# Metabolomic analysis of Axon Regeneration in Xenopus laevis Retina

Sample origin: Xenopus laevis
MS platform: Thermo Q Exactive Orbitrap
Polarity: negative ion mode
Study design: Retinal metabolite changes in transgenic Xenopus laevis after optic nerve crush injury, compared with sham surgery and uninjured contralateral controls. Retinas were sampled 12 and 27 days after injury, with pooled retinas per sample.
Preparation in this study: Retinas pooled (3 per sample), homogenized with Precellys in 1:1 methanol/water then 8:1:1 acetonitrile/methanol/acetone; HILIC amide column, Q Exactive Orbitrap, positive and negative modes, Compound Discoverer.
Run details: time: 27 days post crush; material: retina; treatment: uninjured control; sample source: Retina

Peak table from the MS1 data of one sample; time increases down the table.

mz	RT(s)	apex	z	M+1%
128.9585	210	3.6e4	-	-
187.8604	210	3.0e4	-	-
421.2269	210	2.9e4	-	-
186.0013	210	2.8e4	-	-
231.9314	210	2.8e4	-	-
170.8700	210	2.3e4	-	-
123.9010	210	2.2e4	-	-
189.9309	210	2.0e4	-	-
189.8574	210	1.9e4	-	-
316.9479	210	1.8e4	-	-
137.0080	210	1.7e4	-	-
173.0843	210	1.7e4	1	13
180.8989	210	1.7e4	-	-
259.8163	210	1.7e4	-	-
135.9700	210	1.4e4	-	-
194.9881	210	1.3e4	-	-
172.8671	210	1.2e4	-	-
139.0009	210	1.1e4	-	-
125.8992	210	1.1e4	-	-
176.8166	210	1.0e4	-	-
336.0779	210	9.6e3	-	-
146.9377	210	9.0e3	-	-
196.9464	210	8.7e3	-	-
126.9348	210	8.7e3	-	-
245.9473	210	8.6e3	-	-
384.9356	210	8.6e3	-	-
155.9696	210	8.4e3	-	-
166.8323	210	8.4e3	1	16
264.9345	210	7.4e3	-	-
179.9021	210	6.9e3	-	-
136.9088	210	6.5e3	-	-
164.0039	210	6.5e3	-	-
246.1247	210	6.4e3	-	-
146.9650	210	6.3e3	-	-
182.8960	210	6.0e3	-	-
284.0808	210	5.8e3	-	-
114.0162	210	5.6e3	-	-
452.9231	210	5.2e3	-	-
204.9436	210	5.0e3	-	-
382.1636	210	4.9e3	-	-
169.8732	210	4.7e3	-	-
265.8510	210	4.5e3	-	-
126.8799	210	4.4e3	-	-
232.9316	210	4.2e3	-	-
180.8129	210	3.8e3	-	-
329.1313	210	3.1e3	-	-
215.8681	210	3.1e3	-	-
161.8490	210	2.9e3	-	-
108.9344	210	2.9e3	-	-
159.8443	210	2.9e3	-	-
127.8962	210	2.9e3	-	-
127.0002	210	2.8e3	-	-
171.8702	210	2.8e3	-	-
223.8492	210	2.8e3	-	-
179.8400	210	2.6e3	-	-
252.1087	210	2.4e3	-	-
230.0071	210	2.2e3	-	-
87.7151	210	2.0e3	-	-
140.9852	210	1.9e3	-	-
87.7155	210	1.9e3	-	-
789.4370	210	1.9e3	-	-
131.0348	210	1.8e3	-	-
181.9758	210	1.8e3	-	-
98.9056	210	1.8e3	-	-
423.2073	210	1.5e3	-	-
257.0466	210	1.4e3	-	-
433.2361	210	1.4e3	-	-
198.8079	211	3.2e4	-	-
196.8108	211	2.3e4	1	24
144.9908	211	1.5e4	-	-
172.0835	211	1.1e4	-	-
243.7551	211	6.3e3	-	-
125.8980	211	4.5e3	-	-
201.1222	211	4.3e3	-	-
301.1000	211	1.5e3	-	-
91.8757	211	1.5e3	-	-
226.8236	211	1.4e3	-	-
212.9787	212	3.7e4	-	-
186.1030	212	2.6e4	-	-
224.8266	212	3.6e3	-	-
227.7935	212	1.6e3	-	-
197.8891	212	1.6e3	-	-
221.8002	213	1.3e4	-	-
223.7982	213	1.2e4	-	-
225.7954	213	6.5e3	-	-
156.0557	213	4.1e3	-	-
128.9585	214	3.8e4	-	-
136.8609	214	3.7e4	-	-
190.9279	214	3.6e4	-	-
155.8732	214	3.1e4	-	-
186.0013	214	2.1e4	-	-
189.8574	214	1.9e4	-	-
105.0181	214	1.6e4	-	-
158.8458	214	1.6e4	-	-
178.8148	214	1.4e4	-	-
135.9699	214	1.2e4	-	-
137.0081	214	1.1e4	-	-
102.9556	214	1.0e4	-	-
241.7576	214	9.5e3	-	-
221.8520	214	8.1e3	-	-
305.9633	214	6.7e3	-	-
239.7602	214	6.5e3	-	-
157.8702	214	5.3e3	-	-
307.9608	214	5.1e3	-	-
202.8020	214	4.1e3	-	-
258.8191	214	3.6e3	-	-
218.8168	214	3.5e3	-	-
220.8139	214	3.3e3	-	-
288.0879	214	3.1e3	-	-
157.9667	214	2.4e3	-	-
191.8545	214	2.4e3	-	-
309.9584	214	2.3e3	-	-
297.8692	214	2.1e3	-	-
144.8939	214	2.0e3	-	-
264.1355	214	1.6e3	-	-
211.8305	214	1.6e3	-	-
187.8604	215	2.4e4	-	-
209.8333	215	1.1e4	-	-
219.8550	215	7.9e3	-	-
159.8685	215	4.4e3	-	-
253.8269	215	3.3e3	-	-
256.8219	215	2.7e3	-	-
181.8992	215	2.5e3	-	-
258.9159	215	2.4e3	-	-
180.8116	215	2.3e3	-	-
87.7162	215	1.5e3	-	-
188.8969	215	1.4e3	-	-
525.2818	216	6.9e3	-	-
789.4507	217	1.8e3	-	-
789.4349	221	1.8e3	-	-
87.7164	223	1.8e3	-	-
190.9278	226	1.9e4	-	-
164.8353	226	1.8e4	-	-
151.0252	226	1.1e4	-	-
189.9309	226	8.5e3	-	-
137.0081	226	6.3e3	-	-
193.8150	226	5.3e3	-	-
223.7984	226	4.0e3	-	-
498.2628	226	2.9e3	-	-
500.2786	226	2.3e3	-	-
146.9650	226	1.8e3	-	-
180.9724	227	2.6e4	-	-
524.2784	227	2.4e4	1	34
148.0064	227	2.1e4	-	-
248.9604	227	1.7e4	-	-
128.9585	227	1.5e4	-	-
231.9314	227	1.3e4	-	-
421.2269	227	1.2e4	-	-
316.9480	227	8.2e3	-	-
129.9747	227	6.3e3	-	-
146.9377	227	5.7e3	-	-
384.9357	227	4.9e3	-	-
172.8671	227	4.4e3	-	-
245.9473	227	4.3e3	-	-
158.8458	227	3.5e3	-	-
94.9796	227	2.6e3	-	-
170.9434	227	2.0e3	-	-
87.7182	228	2.2e3	-	-
93.0067	231	1.5e4	-	-
421.2269	231	1.3e4	-	-
612.3312	231	7.1e3	-	-
102.9556	231	6.4e3	-	-
196.9464	231	4.8e3	-	-
118.0134	231	2.4e3	-	-
789.4531	231	2.2e3	-	-
89.0231	231	2.2e3	-	-
180.9724	235	2.7e4	-	-
248.9604	235	2.1e4	-	-
316.9479	235	1.1e4	-	-
384.9355	235	6.6e3	-	-
146.9376	235	4.5e3	-	-
452.9230	235	2.8e3	-	-
136.9088	235	1.7e3	-	-
192.9283	235	1.5e3	-	-
82.9706	237	2.7e4	-	-
105.0181	237	1.5e4	-	-
129.9747	237	5.4e3	-	-
540.3310	238	2.1e3	-	-
87.7168	241	1.7e3	-	-
162.8382	242	3.8e4	-	-
150.0412	242	7.9e3	-	-
107.9927	242	7.3e3	-	-
88.0027	242	2.2e3	-	-
164.8353	244	1.1e4	-	-
193.8149	244	4.6e3	-	-
190.9279	246	3.8e4	-	-
180.9724	246	3.7e4	-	-
128.9586	246	2.3e4	-	-
137.0081	246	1.2e4	-	-
612.3314	246	7.7e3	-	-
384.9356	246	7.7e3	-	-
138.8591	246	6.8e3	-	-
186.0013	246	5.8e3	-	-
151.0252	246	5.8e3	-	-
204.9437	246	5.4e3	-	-
102.9556	246	5.1e3	-	-
566.3468	246	4.9e3	-	-
196.9465	246	4.0e3	-	-
157.8715	246	3.3e3	-	-
104.9527	246	3.1e3	-	-
178.8148	246	2.7e3	-	-
422.2303	246	2.5e3	-	-
89.0231	246	2.5e3	-	-
538.3154	246	2.3e3	-	-
156.0558	246	2.1e3	-	-
87.7133	248	1.6e3	-	-
264.9346	249	7.3e3	-	-
235.9259	249	3.7e3	-	-
127.0002	249	2.8e3	-	-
789.4459	249	2.4e3	-	-
190.9278	250	3.2e4	-	-
180.9724	250	3.1e4	-	-
248.9604	250	2.7e4	-	-
193.8150	250	2.4e4	-	-
189.9310	250	2.2e4	-	-
128.9585	250	2.2e4	-	-
136.8609	250	1.8e4	-	-
170.8701	250	1.8e4	-	-
180.8989	250	1.4e4	-	-
316.9480	250	1.4e4	-	-
196.0471	250	1.4e4	-	-
209.0676	250	1.4e4	-	-
172.8671	250	1.1e4	-	-
186.0182	250	1.1e4	-	-
381.1603	250	9.6e3	1	20
187.8604	250	9.5e3	-	-
179.9021	250	9.0e3	-	-
231.9315	250	8.9e3	-	-
102.9556	250	8.9e3	-	-
158.9777	250	8.8e3	-	-
421.2268	250	8.8e3	-	-
189.8574	250	8.3e3	-	-
135.9700	250	7.5e3	-	-
129.9747	250	6.8e3	-	-
123.9010	250	6.4e3	-	-
146.9377	250	6.2e3	-	-
174.9553	250	6.1e3	-	-
236.0869	250	5.4e3	-	-
182.8960	250	4.7e3	-	-
170.9435	250	4.6e3	-	-
267.0736	250	4.2e3	-	-
332.9221	250	4.1e3	-	-
182.0219	250	4.0e3	-	-
145.9408	250	4.0e3	-	-
203.9467	250	3.9e3	-	-
222.0800	250	3.7e3	-	-
181.8991	250	3.6e3	-	-
238.9316	250	3.3e3	-	-
188.0153	250	3.1e3	-	-
125.8992	250	2.9e3	-	-
602.3023	250	2.8e3	-	-
314.1125	250	2.6e3	-	-
303.0504	250	2.4e3	-	-
306.9193	250	2.2e3	-	-
206.0124	250	2.2e3	-	-
131.9904	250	2.1e3	-	-
305.9634	250	2.1e3	-	-
107.9846	250	2.1e3	-	-
238.0929	250	1.9e3	-	-
336.0780	250	1.9e3	-	-
307.9606	250	1.7e3	-	-
105.0181	251	1.5e4	-	-
107.9927	251	9.5e3	-	-
223.7984	251	2.0e3	-	-
87.7168	252	2.3e3	-	-
199.8353	253	1.6e3	-	-
198.8079	255	3.5e4	-	-
92.0058	255	2.4e4	-	-
102.9556	255	1.5e4	-	-
93.0067	255	9.8e3	-	-
129.9933	255	8.2e3	-	-
162.8352	255	4.8e3	-	-
179.8411	255	3.9e3	-	-
383.1572	255	2.8e3	-	-
197.7994	255	2.6e3	-	-
195.8038	255	2.6e3	-	-
197.8024	256	9.4e3	-	-
197.8022	256	6.8e3	-	-
214.1346	256	2.7e3	-	-
197.7777	256	1.6e3	-	-
160.8371	258	3.7e3	-	-
199.8114	258	2.3e3	-	-
253.8268	260	3.1e3	-	-
180.9724	261	3.9e4	-	-
163.8385	261	3.9e4	-	-
134.8647	261	3.6e4	-	-
209.8333	261	2.8e4	-	-
248.9604	261	2.6e4	-	-
166.8324	261	2.6e4	-	-
221.8521	261	2.1e4	-	-
219.8550	261	2.0e4	-	-
259.8163	261	1.6e4	-	-
128.9585	261	1.5e4	-	-
102.9556	261	1.4e4	-	-
137.0081	261	1.3e4	-	-
170.8701	261	1.3e4	-	-
316.9480	261	1.3e4	-	-
568.2684	261	1.2e4	1	25
92.9268	261	1.2e4	-	-
169.8732	261	1.2e4	-	-
129.9934	261	9.6e3	-	-
165.8356	261	9.6e3	-	-
231.9315	261	9.5e3	-	-
150.0412	261	9.2e3	-	-
170.9434	261	8.9e3	-	-
180.8990	261	8.6e3	-	-
171.8702	261	7.9e3	-	-
421.2269	261	7.7e3	-	-
190.9279	261	7.7e3	-	-
94.9238	261	7.6e3	-	-
116.0028	261	7.4e3	-	-
172.8671	261	7.3e3	-	-
177.8441	261	6.8e3	-	-
108.9008	261	6.7e3	-	-
179.8412	261	6.4e3	-	-
166.0171	261	6.2e3	-	-
203.8439	261	6.0e3	-	-
188.0152	261	5.6e3	-	-
163.8461	261	5.5e3	-	-
119.9459	261	5.3e3	-	-
110.8978	261	5.2e3	-	-
187.8604	261	5.1e3	-	-
138.9199	261	5.1e3	-	-
148.9488	261	4.8e3	-	-
70.9447	261	4.7e3	-	-
225.0192	261	4.6e3	-	-
306.9193	261	4.5e3	-	-
166.8341	261	4.3e3	-	-
118.9296	261	4.3e3	-	-
150.8857	261	4.3e3	-	-
72.9418	261	4.3e3	-	-
154.8976	261	4.0e3	-	-
117.9998	261	4.0e3	-	-
166.8357	261	4.0e3	-	-
151.0252	261	3.9e3	-	-
182.0219	261	3.6e3	-	-
256.8219	261	3.3e3	-	-
227.0163	261	3.3e3	-	-
157.8622	261	3.1e3	-	-
171.0071	261	3.1e3	-	-
120.9267	261	2.9e3	-	-
228.9026	261	2.9e3	-	-
140.9171	261	2.8e3	-	-
211.8305	261	2.8e3	-	-
303.0502	261	2.8e3	-	-
144.0342	261	2.6e3	-	-
556.3178	261	2.5e3	-	-
261.8133	261	2.5e3	-	-
249.9420	261	2.4e3	-	-
156.8947	261	2.4e3	-	-
230.8997	261	2.3e3	-	-
150.9460	261	2.2e3	-	-
325.1845	261	2.1e3	-	-
168.8313	261	2.0e3	-	-
196.0279	261	2.0e3	-	-
128.9981	261	2.0e3	-	-
329.0913	261	2.0e3	-	-
165.8431	261	1.9e3	-	-
116.9274	261	1.9e3	-	-
267.8482	261	1.8e3	-	-
525.2820	261	1.8e3	-	-
140.9749	261	1.7e3	-	-
208.9341	261	1.7e3	-	-
125.8830	261	1.7e3	-	-
197.0378	261	1.6e3	-	-
87.7136	261	1.5e3	-	-
133.9875	261	1.5e3	-	-
146.8656	261	1.5e3	-	-
384.9356	262	8.3e3	-	-
238.9315	262	7.2e3	-	-
223.8492	262	5.4e3	-	-
152.8828	262	4.6e3	-	-
129.9747	262	4.4e3	-	-
332.9221	262	3.9e3	-	-
182.8960	262	3.8e3	-	-
196.9465	262	3.6e3	-	-
199.7983	262	3.4e3	-	-
258.8190	262	3.4e3	-	-
140.9118	262	3.2e3	-	-
127.0002	262	3.0e3	-	-
172.9405	262	2.9e3	-	-
217.8652	262	2.8e3	-	-
154.8799	262	2.0e3	-	-
125.8992	262	1.9e3	-	-
181.8371	262	1.8e3	-	-
114.0163	262	1.7e3	-	-
80.9735	263	3.7e4	-	-
245.9472	264	2.6e3	-	-
135.9119	264	1.6e3	-	-
501.7203	268	1.9e3	-	-
87.7163	269	1.6e3	-	-
105.0181	271	5.6e3	-	-
70.9447	271	1.6e3	-	-
158.8458	272	3.4e4	-	-
159.8443	272	3.3e4	-	-
134.8639	272	2.8e4	-	-
180.9724	272	2.4e4	-	-
174.0451	272	2.1e4	-	-
198.8079	272	1.9e4	-	-
134.8650	272	1.8e4	-	-
